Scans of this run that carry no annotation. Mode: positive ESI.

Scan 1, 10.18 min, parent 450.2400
113.0602(1), 233.1066(1), 237.1684(2), 297.1056(1),
298.1023(3), 299.1008(5), 303.2078(1), 316.1629(2),
339.0851(1), 361.2232(2), 379.2144(2), 380.2979(3),
383.1909(21), 387.1989(2), 390.2367(1), 393.1278(2),
394.0913(12), 404.1613(2), 414.3675(2), 415.2364(6),
431.3943(4), 432.2598(22), 433.1985(100), 441.4212(1)

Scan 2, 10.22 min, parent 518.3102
113.1032(3), 173.0749(4), 183.9934(6), 191.1438(3),
297.1633(6), 313.1834(3), 323.0551(2), 377.2555(4),
384.1783(3), 412.2070(2), 413.2463(4), 427.2386(3),
429.2989(3), 431.2711(4), 437.3721(2), 442.2968(7),
444.3454(3), 455.2558(2), 458.2821(5), 461.3531(5),
462.3392(11), 465.2715(12), 472.1991(8), 473.2652(3),
474.3852(3), 475.3149(2), 482.2790(6), 483.2919(100),
484.2711(3), 488.4419(3), 490.2759(3), 499.2976(4),
500.2921(53), 501.2696(96), 501.9633(4), 509.8556(3)

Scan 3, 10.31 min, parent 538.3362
184.0811(6), 209.0440(10), 281.0741(1), 282.9883(2),
353.3008(2), 404.1717(1), 432.1664(1), 453.1900(9),
464.1460(1), 465.2043(1), 475.3995(1), 478.3294(1),
482.1004(1), 492.2400(2), 495.2553(1), 502.3159(3),
503.2294(8), 505.1260(6), 506.2626(1), 508.2353(1),
520.2188(82), 521.2218(100), 521.8883(6), 522.9031(2),
529.3181(3)

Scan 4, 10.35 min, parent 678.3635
184.0099(26), 209.0677(3), 291.2552(2), 339.1701(1),
475.2167(1), 477.2471(1), 493.2623(48), 494.3688(1),
503.2791(1), 535.4003(2), 545.2823(1), 564.1470(2),
569.4131(2), 584.2880(2), 587.4619(2), 615.2863(2),
616.3830(1), 617.4810(2), 618.4257(6), 622.3125(5),
623.3738(1), 625.4030(2), 629.3039(1), 632.2850(3),
633.3768(1), 634.3890(2), 635.2933(2), 642.3983(2),
643.3178(16), 646.2247(1), 647.3999(2), 648.3378(2),
650.3373(2), 660.2279(27), 661.3618(100), 662.1056(2)

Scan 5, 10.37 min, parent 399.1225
119.0357(31), 119.9832(2), 132.9727(10), 187.0795(25),
195.0696(10), 199.0260(3), 213.0289(13), 219.0603(5),
249.0960(28), 255.1350(2), 263.1320(3), 283.1604(4),
284.1000(6), 285.1022(28), 293.0635(3), 297.1093(47),
299.1257(22), 305.0496(2), 315.1744(2), 325.1355(2),
328.2339(4), 329.1417(19), 339.2385(3), 343.1304(6),
351.2523(2), 353.1767(13), 355.2338(3), 357.2214(5),
361.3241(3), 363.1915(14), 364.2448(2), 367.1374(3),
369.1703(5), 371.2738(4), 381.1651(100), 382.2299(9)

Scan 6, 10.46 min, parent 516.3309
290.1667(2), 293.2217(5), 375.2442(18), 382.2296(5),
383.2192(2), 397.2289(2), 411.1883(2), 415.1452(9),
416.2217(4), 417.3211(3), 427.3213(2), 439.3390(2),
441.3612(2), 442.2072(2), 453.2000(3), 455.2814(3),
456.2948(4), 459.3564(2), 460.3571(6), 463.2009(2),
469.2845(2), 470.3382(11), 471.2783(2), 472.5725(2),
473.3550(2), 480.2937(4), 481.2959(22), 484.3621(2),
485.3041(5), 486.2986(12), 488.3138(2), 497.5801(5),
498.3275(36), 499.2925(100), 500.2553(2), 507.0191(2)

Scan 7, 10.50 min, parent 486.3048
119.0947(3), 237.1819(5), 238.1449(5), 249.1167(3),
250.1467(3), 319.1160(3), 335.2295(3), 337.1110(4),
338.2366(6), 343.0977(3), 352.1279(8), 357.1252(4),
372.2946(3), 392.0817(4), 395.2507(11), 397.1529(4),
410.1378(5), 413.2726(19), 416.2034(4), 422.1557(3),
423.2871(4), 425.2471(3), 426.1938(3), 430.1566(6),
440.2032(10), 441.2229(3), 442.1941(4), 443.2280(3),
450.3204(7), 451.2509(91), 454.1815(3), 456.2429(3),
458.3306(4), 468.2405(63), 469.2465(100), 477.3581(4)

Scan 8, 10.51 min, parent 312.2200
165.0199(5), 183.0122(30), 183.8776(1), 192.0951(1),
206.0786(2), 209.1112(1), 210.0795(2), 221.0873(2),
237.1030(3), 239.0981(100), 240.2260(1), 249.1672(1),
252.1853(1), 254.2185(1), 255.0938(3), 256.0964(11),
266.1637(7), 267.1725(7), 268.1566(1), 276.1725(2),
277.1608(10), 284.2628(2), 294.1576(47), 295.1566(40)

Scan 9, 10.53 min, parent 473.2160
119.0369(61), 161.1374(3), 199.2512(3), 253.1737(3),
259.1335(4), 309.2372(4), 322.1372(3), 323.1199(6),
337.0868(5), 353.2290(8), 355.1978(3), 357.1936(3),
359.2201(3), 361.0169(4), 371.2978(4), 373.2851(3),
379.0867(6), 385.2233(9), 399.2737(14), 403.2574(8),
411.2656(3), 413.1854(13), 415.1944(5), 416.1872(8),
417.2015(16), 427.2196(31), 429.2397(8), 435.3458(8),
437.2909(11), 438.2678(11), 441.3002(3), 443.2444(9),
445.2325(7), 453.1663(15), 455.2354(100), 456.2380(43)

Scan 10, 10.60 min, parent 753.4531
209.2362(3), 233.2679(15), 279.2462(18), 293.1604(39),
339.3192(70), 383.3246(3), 392.4774(5), 393.4338(4),
415.3525(4), 437.2622(8), 453.1275(3), 455.4005(6),
485.3224(3), 537.7119(4), 572.2610(5), 591.3315(3),
619.3561(3), 621.4560(3), 635.2487(5), 639.2740(14),
651.3273(3), 681.4705(4), 693.4646(100), 694.6564(3),
697.4860(8), 707.4266(6), 709.4552(8), 717.3733(4),
718.3881(13), 723.3887(7), 726.0718(3), 735.4442(36),
736.4653(87), 737.2179(3), 738.3787(6), 753.4592(14)

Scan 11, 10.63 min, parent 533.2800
119.0315(29), 120.0160(15), 133.0128(24), 133.9811(13),
157.0362(4), 199.1151(3), 217.0779(4), 235.1087(32),
236.1136(39), 237.1180(19), 238.1180(5), 243.0803(16),
244.0841(16), 245.0762(7), 247.1548(4), 248.1505(4),
261.0975(6), 262.0933(8), 279.0827(11), 280.0692(10),
281.1656(4), 307.1023(33), 308.1165(39), 309.1227(17),
397.2181(14), 398.1952(35), 399.2053(25), 411.1708(16),
412.1829(61), 413.1963(43), 439.3511(4), 473.2381(6),
498.2589(4), 514.3671(4), 515.2935(100), 516.2762(15)

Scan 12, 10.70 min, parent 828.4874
184.2150(4), 395.3265(5), 396.4619(9), 412.2524(10),
413.2313(20), 414.4088(38), 553.3349(3), 587.4969(4),
609.4515(3), 613.4269(3), 627.6357(12), 628.6265(13),
629.6011(100), 630.2389(7), 643.4911(18), 675.3218(4),
693.4525(7), 709.3214(4), 719.1541(5), 721.4380(4),
728.0929(3), 737.3262(16), 741.3691(7), 755.4112(5),
765.4993(3), 768.4561(5), 771.7990(4), 772.5128(4),
775.3275(11), 782.2625(4), 792.3937(7), 793.4299(43),
799.7022(4), 810.4517(36), 811.4850(43), 812.5551(4)

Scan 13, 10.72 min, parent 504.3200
281.2150(2), 282.1249(2), 293.2551(2), 363.2906(18),
369.3458(2), 387.2342(2), 390.1684(2), 403.4105(2),
410.2191(4), 411.1767(2), 415.1946(25), 416.2522(2),
417.2456(5), 419.2941(3), 429.1474(1), 430.2563(5),
431.2464(3), 434.2083(2), 441.2549(2), 444.0721(4),
445.2026(2), 448.1905(6), 451.2614(2), 458.2655(7),
459.3732(5), 460.3328(2), 461.2251(2), 462.1475(2),
468.4387(4), 469.2525(37), 476.2258(3), 486.2036(30),
487.2411(100), 488.2741(2), 495.0039(4), 495.8570(3)

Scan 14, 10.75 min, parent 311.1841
135.0064(1), 149.0712(2), 191.0515(7), 197.1070(1),
209.0668(6), 225.1042(1), 227.0911(1), 237.0664(12),
241.1556(1), 251.1286(2), 253.1778(1), 255.0699(31),
265.1360(10), 266.1442(2), 267.1940(1), 269.2411(2),
275.1612(4), 279.1527(2), 283.1352(3), 293.1220(100),
294.1029(8)

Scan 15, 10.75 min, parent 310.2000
98.0822(9), 102.8957(12), 123.0238(96), 124.0275(59),
133.0647(24), 133.1012(13), 134.0677(39), 136.9931(10),
200.9221(12), 206.1106(12), 214.0585(27), 224.1000(16),
234.1548(22), 240.1089(20), 264.1498(18), 278.1461(22),
280.1984(19), 282.1765(100), 292.1003(13), 292.1667(75)

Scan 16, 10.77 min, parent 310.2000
128.9848(2), 130.1465(2), 134.1293(2), 135.1560(3),
136.0395(5), 175.0532(2), 176.1082(2), 198.1346(2),
204.1176(2), 209.1843(2), 221.1591(2), 222.1891(2),
224.0624(6), 226.1629(3), 234.1549(3), 235.2269(2),
236.1984(4), 237.0573(12), 238.1514(2), 240.2142(2),
249.2598(2), 250.1962(2), 253.0439(5), 254.1582(13),
264.1186(7), 265.1523(29), 266.2231(2), 268.1266(3),
274.2878(7), 275.1338(10), 278.1642(2), 280.2449(3),
281.1987(2), 282.2123(6), 292.1982(59), 293.1554(100)

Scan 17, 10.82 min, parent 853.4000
423.2421(3), 437.1841(76), 438.1915(100), 439.1976(81),
453.2624(2), 653.6747(2), 654.5796(6), 667.5986(2),
668.6603(3), 750.2989(1), 762.3435(1), 773.6085(2),
780.4954(1), 793.6092(4), 807.3415(1), 817.3710(1),
818.5187(4), 823.5667(2), 834.6729(3), 835.5062(11),
836.4726(12)

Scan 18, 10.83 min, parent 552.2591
95.0856(4), 96.9951(3), 97.1014(2), 101.0585(1),
109.1009(3), 113.0594(2), 119.0854(7), 120.0474(72),
123.1166(2), 133.0647(1), 133.0860(1), 135.0804(1),
137.1327(1), 138.0579(100), 151.0732(1), 181.2144(1),
184.0734(2), 195.1385(2), 213.0933(1), 233.1534(1),
239.2390(1), 298.3085(2), 335.1652(2), 534.4541(2)

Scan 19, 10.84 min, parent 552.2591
119.9710(13), 137.9954(41), 239.2440(2), 254.1410(1),
401.2267(2), 411.2802(13), 415.1922(8), 417.0901(2),
418.1262(5), 423.1964(2), 441.2181(3), 463.2318(1),
472.2112(1), 479.3289(2), 489.1752(1), 492.2228(2),
496.2898(2), 506.2685(3), 508.2498(2), 509.2992(2),
516.2498(13), 517.3594(9), 522.0724(2), 524.1846(1),
534.2662(100), 535.2597(20), 536.1153(2), 543.4665(4)

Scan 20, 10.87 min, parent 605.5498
135.0355(6), 137.0749(2), 149.0337(3), 151.1015(3),
163.1386(2), 165.1595(3), 191.1500(2), 247.1814(11),
249.2091(5), 265.2033(52), 266.1959(5), 267.2248(20),
321.2717(10), 323.3043(2), 341.2843(3), 420.3252(2),
469.2967(2), 471.0846(5), 473.1424(3), 491.1248(13),
492.1243(2), 493.2706(6), 494.2976(23), 499.2379(2),
511.2400(2), 531.4494(11), 545.3636(5), 549.3112(5),
557.3961(2), 559.2639(5), 569.3291(3), 570.4154(10),
575.3417(4), 587.2957(23), 588.3510(28), 605.5585(100)

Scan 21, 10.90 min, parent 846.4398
277.2244(5), 283.2299(3), 342.3594(2), 372.9996(3),
415.2930(100), 431.2837(2), 432.2086(89), 458.2581(2),
463.2612(4), 503.6763(6), 521.7769(2), 531.3584(4),
586.7787(7), 605.5866(5), 647.7619(3), 659.9336(3),
661.6987(12), 673.4388(6), 709.1706(2), 746.1875(5),
747.0340(6), 748.6149(8), 756.7844(2), 763.3934(2),
790.6865(5), 803.1096(8)

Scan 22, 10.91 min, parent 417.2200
119.0854(100), 120.0887(66), 121.0920(16), 133.0650(1),
417.2248(3)

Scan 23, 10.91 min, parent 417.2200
91.0425(4), 92.0580(2), 96.9923(1), 109.0192(1),
115.0466(1), 117.0068(1), 118.0233(1), 119.0367(100),
120.0357(73), 121.0619(19), 127.0046(7), 127.9452(4),
128.9543(3), 133.0025(6), 134.0073(4), 135.1099(1),
145.0065(1), 151.0093(1), 152.0949(1), 247.1066(2),
248.1228(2), 249.0742(3), 261.1440(2), 277.1638(2),
278.1511(5), 279.0931(9), 280.1070(3), 281.1077(3),
295.0741(6), 296.0866(17), 297.0878(26), 399.2595(4)

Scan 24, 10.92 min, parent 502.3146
119.1423(3), 163.1362(3), 175.1264(7), 205.2343(3),
280.1538(3), 295.1365(3), 313.1298(4), 355.1833(6),
361.3739(21), 373.2548(9), 391.1293(9), 396.0411(7),
401.8114(3), 413.2378(5), 414.4248(5), 415.2661(32),
425.4064(3), 426.4293(5), 428.4861(9), 429.1432(10),
432.0001(3), 440.4819(3), 442.2871(4), 445.0025(3),
446.3655(3), 447.1329(20), 449.0522(3), 467.1831(24),
470.4317(3), 472.3450(4), 483.1374(6), 484.2776(52),
485.3064(100), 485.9509(4), 491.4529(4), 494.0475(4)

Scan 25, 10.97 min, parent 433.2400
191.0992(1), 209.0655(17), 265.2180(7), 297.0860(2),
298.0845(7), 299.1016(11), 320.9825(1), 322.9449(1),
377.1831(2), 415.2549(14), 416.2060(100), 424.3391(1)

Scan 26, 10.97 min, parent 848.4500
222.1493(12), 383.0871(86), 415.2598(20), 416.2190(49),
417.3016(56), 432.2653(19), 433.2772(39), 434.2855(18),
541.4731(11), 565.7366(12), 566.7756(24), 583.2521(20),
584.1854(14), 627.5277(12), 649.5667(31), 655.3680(16),
663.6154(27), 701.4210(12), 715.3807(15), 732.7909(15),
735.3795(24), 745.6543(16), 747.5421(47), 754.1967(14),
763.6142(15), 788.6526(12), 792.4672(13), 793.3080(16),
804.7291(13), 810.3774(11), 813.5924(49), 817.4558(12),
829.6161(18), 830.4946(100), 831.3853(75), 839.8575(17)

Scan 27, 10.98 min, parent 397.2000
91.0847(2), 111.0359(2), 119.0708(100), 133.0315(4),
187.0627(1), 199.0958(3), 229.0656(2), 247.0981(4),
263.0765(14), 277.1123(5), 283.1054(11), 327.1759(6),
351.2167(2), 361.2689(1), 379.2322(5), 380.2776(2),
388.7780(1)

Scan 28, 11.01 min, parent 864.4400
231.0913(8), 415.1931(7), 450.5208(6), 540.6703(7),
599.2695(6), 602.3380(5), 611.3018(9), 631.3237(11),
653.5496(26), 679.5712(41), 720.5458(12), 724.5363(8),
742.4063(5), 745.3680(11), 763.5538(6), 770.3604(5),
775.3362(6), 778.3455(6), 786.4752(8), 788.4631(21),
789.7296(7), 790.7518(6), 794.5115(6), 801.4810(15),
803.4438(7), 804.5573(8), 808.5641(11), 816.1844(6),
818.4783(12), 820.7313(22), 828.5315(26), 829.5040(74),
832.3231(8), 846.4763(95), 847.5225(100), 856.3179(6)

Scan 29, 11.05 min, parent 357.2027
115.0160(2), 119.0213(6), 126.0495(13), 133.0317(5),
161.0306(4), 167.0417(4), 177.0286(4), 179.1381(2),
184.0533(87), 185.0448(3), 195.0769(87), 207.0462(3),
210.0716(2), 212.1841(3), 213.0694(100), 220.0485(2),
223.0415(19), 225.0593(3), 238.0708(18), 240.1017(3),
241.0626(9), 251.0750(3), 266.0728(81), 269.0717(3),
283.1282(2), 284.0752(12), 293.1747(2), 294.1223(2),
297.0346(4), 301.0978(4), 311.1339(4), 321.1633(3),
322.1326(7), 338.3284(2), 339.1722(21), 340.1396(3)

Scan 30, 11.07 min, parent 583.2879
209.0711(3), 221.0882(2), 223.0562(2), 263.1009(2),
265.1324(2), 279.2173(2), 395.0935(2), 409.1906(1),
411.2852(2), 413.2899(2), 433.2766(1), 449.1866(5),
451.2456(2), 469.1449(89), 470.1353(11), 481.2845(1),
483.3864(2), 487.0261(1), 489.1667(23), 490.3211(2),
509.3860(1), 513.3134(3), 523.4486(4), 527.3098(2),
536.4382(4), 537.2841(3), 539.4035(2), 547.3214(2),
548.3651(2), 553.2853(6), 564.5989(2), 565.2991(19),
566.3136(8), 571.3753(2), 574.1801(2), 583.2859(100)

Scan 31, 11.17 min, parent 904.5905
299.0941(6), 302.0175(6), 451.3860(4), 474.1999(5),
508.5798(6), 603.7828(21), 606.2324(15), 649.5753(7),
682.4001(6), 686.2272(5), 704.3285(4), 716.5860(11),
732.5710(5), 742.4968(5), 757.9991(9), 770.3805(7),
785.3916(10), 786.5190(5), 795.7391(8), 799.4889(7),
810.0175(9), 826.2546(12), 840.3060(4), 844.9496(5),
846.1179(5), 848.3199(10), 851.7678(7), 855.4467(5),
858.4550(8), 860.5110(11), 865.3879(6), 869.4022(19),
874.5906(8), 886.5150(56), 887.3998(35), 904.5975(100)

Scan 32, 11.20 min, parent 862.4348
208.0147(10), 284.2182(15), 383.1655(12), 448.1787(12),
539.3546(16), 547.2642(10), 578.3919(16), 580.5721(14),
593.1922(16), 628.8499(11), 634.1075(11), 651.6423(35),
655.6946(13), 673.6174(12), 675.0117(16), 677.6605(96),
685.4498(15), 697.6140(10), 725.5109(10), 728.4242(15),
731.4425(10), 752.4363(17), 756.2636(14), 764.4326(11),
770.3655(11), 771.2526(16), 774.4699(10), 775.4984(26),
783.6847(23), 789.1464(11), 817.3184(11), 827.4968(72),
843.7686(25), 844.5225(100), 845.4744(16), 855.3084(12)

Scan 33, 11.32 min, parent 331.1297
83.0695(8), 101.0645(3), 174.9687(54), 177.1019(1),
181.0029(6), 225.0143(1), 227.0183(7), 231.0062(36),
235.1521(1), 237.1067(2), 245.0623(1), 247.0984(2),
249.0964(4), 252.9740(2), 254.9988(2), 257.0990(3),
261.1819(1), 269.1652(1), 271.1174(3), 273.1753(2),
274.0991(4), 275.0485(100), 283.2022(1), 284.1119(1),
285.1545(7), 287.1701(3), 289.1218(3), 293.1497(2),
295.1920(5), 299.1506(1), 301.1314(4), 302.2193(1),
303.1502(6), 312.2222(11), 313.1657(44), 314.1489(2)

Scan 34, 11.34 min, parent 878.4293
454.6724(8), 464.3864(13), 476.1633(13), 506.3514(26),
542.4794(11), 605.5455(9), 617.5538(10), 628.4905(11),
692.6494(9), 693.5958(30), 703.4641(10), 741.9659(8),
744.4139(10), 758.6028(10), 762.4816(11), 777.5577(9),
783.3735(12), 791.6746(23), 793.4341(15), 800.5245(10),
806.2935(8), 810.5219(16), 818.5234(35), 822.5640(22),
825.5839(8), 829.3109(10), 832.4061(28), 833.4200(20),
834.4124(30), 835.4175(14), 842.5165(22), 843.4918(92),
849.5410(11), 851.4208(11), 860.5729(100), 861.5410(57)

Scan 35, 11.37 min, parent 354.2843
103.0761(100), 119.0460(1), 175.0826(78), 337.1418(43)

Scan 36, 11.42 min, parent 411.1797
105.0726(3), 111.0473(9), 119.0504(14), 128.9839(2),
133.0238(100), 135.0124(7), 149.0145(5), 157.0794(3),
173.0181(3), 185.0644(4), 187.0758(4), 197.0814(7),
199.0835(3), 201.0493(4), 213.0378(10), 215.0799(80),
221.1292(4), 237.0859(4), 243.0714(29), 261.1081(39),
263.0911(11), 277.0916(83), 283.1172(3), 293.1521(7),
305.0971(4), 317.0876(3), 347.1194(6), 351.2715(3),
355.1732(10), 363.2038(4), 365.2397(14), 375.2692(7),
383.2726(3), 392.4492(8), 393.2227(60), 394.2010(9)

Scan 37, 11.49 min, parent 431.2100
119.0359(13), 120.0173(6), 133.0345(24), 134.0615(17),
134.9938(11), 208.8954(3), 279.1348(10), 280.1014(7),
281.1148(12), 293.2139(3), 295.0989(3), 297.0809(43),
311.2468(2), 318.9658(16), 320.9343(21), 325.2093(2),
343.0954(10), 356.2163(5), 357.1910(49), 361.1949(3),
368.3605(7), 371.2548(8), 375.2223(6), 385.1977(22),
387.2808(4), 388.3131(2), 393.3147(3), 395.3100(11),
396.2269(3), 399.2090(3), 403.2951(5), 411.2966(3),
412.4214(4), 413.1932(100), 414.1764(20), 415.1647(6)

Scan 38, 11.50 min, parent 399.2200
91.1243(1), 111.0681(2), 119.0449(100), 120.0471(3),
128.9994(7), 133.0011(7), 133.9889(2), 135.0041(1),
151.0994(2), 199.0321(2), 231.1482(2), 243.0291(2),
247.1855(1), 248.1578(2), 249.0993(4), 251.0700(2),
255.1871(1), 261.0791(19), 263.0983(12), 265.1351(1),
279.0877(29), 285.1794(3), 299.1303(10), 317.1348(2),
329.1077(5), 339.3107(3), 343.1483(4), 353.1857(4),
357.2834(1), 361.2062(2), 363.1810(4), 367.1945(4),
369.1514(2), 371.0976(5), 381.1714(30), 382.1517(3)

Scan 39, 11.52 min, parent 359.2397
197.0197(4), 209.0738(2), 231.2072(2), 238.0648(3),
239.1165(3), 247.1217(3), 251.1303(3), 253.1771(4),
257.1920(2), 265.1591(3), 267.1675(3), 269.1042(3),
271.1696(6), 275.2068(2), 277.0841(5), 285.1033(13),
287.1784(5), 289.1242(3), 295.1792(2), 296.0940(2),
297.2051(3), 299.1418(10), 301.1663(3), 303.1021(23),
313.1558(12), 315.2475(6), 317.1683(7), 321.2145(11),
323.1664(14), 327.1953(7), 329.2043(3), 331.1613(11),
340.2388(5), 341.1748(100), 342.1500(11), 343.1325(2)

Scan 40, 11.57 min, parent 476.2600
235.0471(39), 235.7443(2), 364.1649(2), 367.1320(1),
403.1420(2), 417.2621(1), 419.2440(3), 420.2209(16),
430.2500(1), 457.2706(1), 458.3980(7), 459.2393(100)

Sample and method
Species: Homo sapiens
Mass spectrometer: LTQ Orbitrap Velos
Preparation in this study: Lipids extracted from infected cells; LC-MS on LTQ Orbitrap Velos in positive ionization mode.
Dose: MOI 5
Treatment: icSARS-CoV delta ORF6 mutant infection
Time: 0 h post-infection
Method: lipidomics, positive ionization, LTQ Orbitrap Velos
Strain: 2B4
Material: cells
Title: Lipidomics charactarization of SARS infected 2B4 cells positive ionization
